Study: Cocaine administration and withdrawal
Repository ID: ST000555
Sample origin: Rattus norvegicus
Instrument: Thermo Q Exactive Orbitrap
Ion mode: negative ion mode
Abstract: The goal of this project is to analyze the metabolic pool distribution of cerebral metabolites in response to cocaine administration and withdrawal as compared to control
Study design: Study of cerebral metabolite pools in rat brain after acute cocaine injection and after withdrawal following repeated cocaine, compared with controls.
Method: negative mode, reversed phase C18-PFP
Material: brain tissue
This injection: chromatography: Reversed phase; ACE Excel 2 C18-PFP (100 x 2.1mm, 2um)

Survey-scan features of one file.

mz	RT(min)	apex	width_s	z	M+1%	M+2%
266.0	0.89	6.2e3	2	-	-	-
325.2	0.89	6.1e3	5	-	-	-
206.1	0.89	1.4e4	2	1	16	-
359.1	0.90	2.4e4	3	1	17	7
276.1	0.90	8.1e3	2	-	-	-
246.2	0.91	1.4e4	2	-	-	-
374.0	0.91	6.8e3	2	-	-	-
455.9	0.92	2.3e4	2	1	23	10
302.9	0.92	2.0e4	1	-	-	-
249.1	0.92	5.9e3	2	-	-	-
386.9	0.93	3.6e4	2	1	19	-
172.1	0.93	2.3e4	2	-	-	-
262.0	0.93	1.2e4	2	-	-	-
414.0	0.93	1.0e4	2	-	-	-
264.0	0.93	8.8e3	2	-	-	-
108.0	0.93	5.7e3	2	-	-	-
248.2	0.93	5.7e3	2	-	-	-
533.8	0.93	3.5e4	1	1	19	-
233.1	0.93	2.6e4	2	1	25	-
838.2	0.93	1.3e4	2	1	52	21
384.9	0.93	7.8e3	1	-	-	-
217.2	0.93	7.3e3	3	-	-	-
228.1	0.93	6.3e3	4	-	-	-
763.2	0.94	1.6e4	8	1	50	24
710.9	0.94	1.3e4	3	1	35	-
605.0	0.94	8.8e3	3	-	-	-
296.2	0.94	6.6e3	2	-	-	-
545.3	0.95	6.8e3	2	-	-	-
318.1	0.96	1.5e4	2	-	-	-
798.0	0.96	9.8e3	2	1	33	12
278.2	0.96	5.9e3	2	-	-	-
862.1	0.97	1.4e4	3	1	45	-
199.1	0.97	8.9e3	4	-	-	-
831.1	0.97	5.9e3	3	1	30	-
612.1	0.98	1.4e4	2	1	28	16
393.0	0.98	1.1e4	2	1	35	12
461.1	0.98	7.1e3	4	1	35	-
513.2	0.98	6.5e3	3	1	30	-
606.1	0.99	7.8e3	3	1	31	15
229.1	0.99	6.2e3	2	-	-	-
309.2	0.99	6.2e3	2	-	-	-
228.1	0.99	5.7e3	3	-	-	-
346.2	1.00	1.0e4	2	1	18	-
265.1	1.00	1.2e4	2	-	-	-
197.1	1.00	1.2e4	4	-	-	-
817.1	1.00	7.3e3	2	1	46	-
160.0	1.01	3.1e4	2	-	-	-
710.9	1.01	1.5e4	2	-	-	-
949.2	1.01	1.4e4	2	1	33	18
605.1	1.01	8.7e3	3	-	-	-
826.2	1.01	6.4e3	2	-	-	-
734.4	1.01	6.0e3	3	1	31	-
867.1	1.02	3.7e4	2	1	28	8
205.1	1.02	9.6e3	3	-	-	-
187.1	1.02	8.7e3	3	1	23	-
128.0	1.02	8.5e3	2	-	-	-
971.1	1.03	2.6e4	2	1	29	14
245.1	1.03	1.9e4	2	-	-	-
357.1	1.03	1.5e4	2	-	-	-
589.1	1.03	1.1e4	3	1	12	5
226.1	1.03	3.9e4	2	1	17	-
236.1	1.03	1.2e4	2	1	24	-
611.0	1.03	8.2e3	1	-	-	-
531.9	1.03	7.7e3	2	-	-	-
487.1	1.04	2.4e4	2	1	18	8
407.9	1.04	1.3e4	3	1	26	6
549.0	1.04	1.2e4	2	1	29	20
336.1	1.04	9.2e3	2	-	-	-
366.1	1.05	3.5e4	2	1	25	-
548.0	1.05	9.6e3	2	-	-	-
909.0	1.05	7.1e3	2	1	42	-
425.1	1.05	5.8e3	4	-	-	-
372.2	1.06	2.8e4	2	1	19	11
333.1	1.07	6.0e3	2	1	24	-
341.0	1.07	5.7e3	3	-	-	-
147.1	1.07	1.7e4	2	-	-	-
249.0	1.07	1.4e4	2	1	25	13
342.2	1.07	1.3e4	2	1	32	13
102.0	1.07	1.2e4	3	-	-	-
167.0	1.07	8.1e3	3	-	-	-
447.8	1.07	7.1e3	2	-	-	-
337.1	1.07	6.9e3	2	1	38	29
299.9	1.08	3.4e4	2	1	19	-
303.0	1.08	3.3e4	2	1	17	-
196.0	1.08	3.3e4	2	-	-	-
631.1	1.08	2.1e4	1	1	29	-
299.1	1.08	1.9e4	2	-	-	-
817.0	1.08	1.4e4	2	1	36	-
302.2	1.08	1.3e4	2	-	-	-
259.2	1.08	1.2e4	2	1	13	14
154.1	1.08	1.2e4	3	-	-	-
310.2	1.08	1.0e4	2	1	33	19
446.1	1.08	7.6e3	2	-	-	-
327.1	1.08	7.3e3	2	-	-	-
633.1	1.08	6.5e3	3	-	-	-
329.2	1.08	6.4e3	4	-	-	-
628.1	1.09	1.5e4	2	1	32	-
345.1	1.09	1.3e4	2	-	-	-
197.1	1.09	1.1e4	2	-	-	-
630.1	1.09	6.0e3	2	-	-	-
